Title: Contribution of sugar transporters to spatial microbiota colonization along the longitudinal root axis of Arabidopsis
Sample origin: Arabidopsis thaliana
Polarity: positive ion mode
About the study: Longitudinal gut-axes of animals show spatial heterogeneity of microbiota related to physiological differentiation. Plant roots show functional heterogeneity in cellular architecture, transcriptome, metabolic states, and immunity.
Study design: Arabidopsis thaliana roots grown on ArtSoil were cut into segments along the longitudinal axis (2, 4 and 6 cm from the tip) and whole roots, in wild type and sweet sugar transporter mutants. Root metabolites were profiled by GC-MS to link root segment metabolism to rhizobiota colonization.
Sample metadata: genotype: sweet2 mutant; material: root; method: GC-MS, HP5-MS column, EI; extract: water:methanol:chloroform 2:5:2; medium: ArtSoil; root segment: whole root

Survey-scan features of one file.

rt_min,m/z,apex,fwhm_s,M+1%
5.12,192.0,1.3e4,2,22
5.12,133.0,1.2e4,2,-
5.12,94.5,1.1e4,1,-
5.12,166.0,1.1e4,1,12
5.12,162.0,1.0e4,1,-
5.12,138.0,1.0e4,1,-
5.12,137.0,9.2e3,1,-
5.12,208.0,7.9e3,1,18
5.12,115.0,4.7e3,2,-
5.12,121.0,3.8e3,2,-
5.13,99.0,6.1e3,3,-
5.13,141.0,5.4e3,1,-
5.13,139.0,3.1e3,1,-
5.13,68.0,1.7e3,1,-
5.13,122.9,1.6e3,1,-
5.13,157.0,5.4e3,1,-
5.13,97.0,4.5e3,2,-
5.15,98.1,6.2e3,3,-
5.16,89.0,1.3e4,1,-
5.16,159.0,1.2e4,1,19
5.20,221.0,2.3e3,2,18
5.23,173.1,3.6e3,1,-
5.24,117.0,1.4e4,2,-
5.24,133.0,1.3e4,2,-
5.24,106.0,5.9e3,8,-
5.25,178.1,2.3e3,1,-
5.27,85.1,1.3e4,2,-
5.27,99.1,3.0e3,3,-
5.29,204.1,5.0e3,1,-
5.29,189.0,2.7e3,1,-
5.30,159.1,1.3e4,1,19
5.30,145.0,2.1e3,2,-
5.31,140.0,1.2e4,1,10
5.31,120.0,1.1e4,1,15
5.31,116.0,2.6e3,2,-
5.31,198.0,2.2e3,1,-
5.32,220.1,2.7e3,1,-
5.34,94.9,1.5e3,3,-
5.34,177.1,1.2e4,1,15
5.34,123.0,1.1e4,1,-
5.34,125.0,9.4e3,1,-
5.34,156.0,9.0e3,1,-
5.34,137.0,9.0e3,1,12
5.34,90.0,7.5e3,2,-
5.34,96.0,6.7e3,2,-
5.34,105.0,6.7e3,3,-
5.34,124.0,4.4e3,1,-
5.34,121.0,1.8e3,2,-
5.35,216.0,1.1e4,1,20
5.35,231.0,5.5e3,1,22
5.35,181.0,3.3e3,1,21
5.37,133.0,1.3e4,4,-
5.37,66.9,3.6e3,7,-
5.39,140.0,2.5e3,1,-
5.39,251.0,1.8e3,2,-
5.39,265.0,8.5e3,1,26
5.39,207.0,8.1e3,2,22
5.39,159.1,6.9e3,7,-
5.39,175.0,6.4e3,1,-
5.39,248.9,4.3e3,1,-
5.39,176.9,1.8e3,2,-
5.39,176.0,1.6e3,1,-
5.40,160.0,1.2e4,1,19
5.40,205.0,8.0e3,1,24
5.40,262.1,5.6e3,1,-
5.40,189.0,3.5e3,1,-
5.40,173.9,1.5e3,1,-
5.40,249.9,1.5e3,1,-
5.43,93.0,9.0e3,1,10
5.43,198.0,2.6e3,2,-
5.45,101.0,5.4e3,10,-
5.45,89.0,7.5e3,2,-
5.45,133.1,6.5e3,2,-
5.47,144.0,6.0e3,8,-
5.47,158.0,2.1e3,7,-
5.47,121.0,1.6e3,2,-
5.50,84.1,1.2e4,2,-
5.50,142.1,1.0e4,1,-
5.50,99.1,1.0e4,1,-
5.50,98.1,8.3e3,1,-
5.50,133.1,5.3e3,4,-
5.50,112.0,3.9e3,2,-
5.50,155.0,6.2e3,1,20
5.51,161.0,2.0e3,1,-
5.51,170.0,1.9e3,1,-
5.51,235.0,2.4e3,1,-
5.52,117.1,8.7e3,2,-
5.55,83.0,3.0e3,2,-
5.55,128.0,7.8e3,2,-
5.60,144.0,2.5e3,3,-
5.62,133.1,5.1e3,8,-
5.62,157.1,2.1e3,2,-
5.62,265.0,1.6e3,2,-
5.65,99.0,2.7e3,2,-
5.65,104.0,1.1e4,1,-
5.65,89.0,9.3e3,2,-
5.65,84.1,9.0e3,2,-
5.65,119.0,7.1e3,2,-
5.65,98.1,5.1e3,2,-
5.65,112.1,2.9e3,2,-
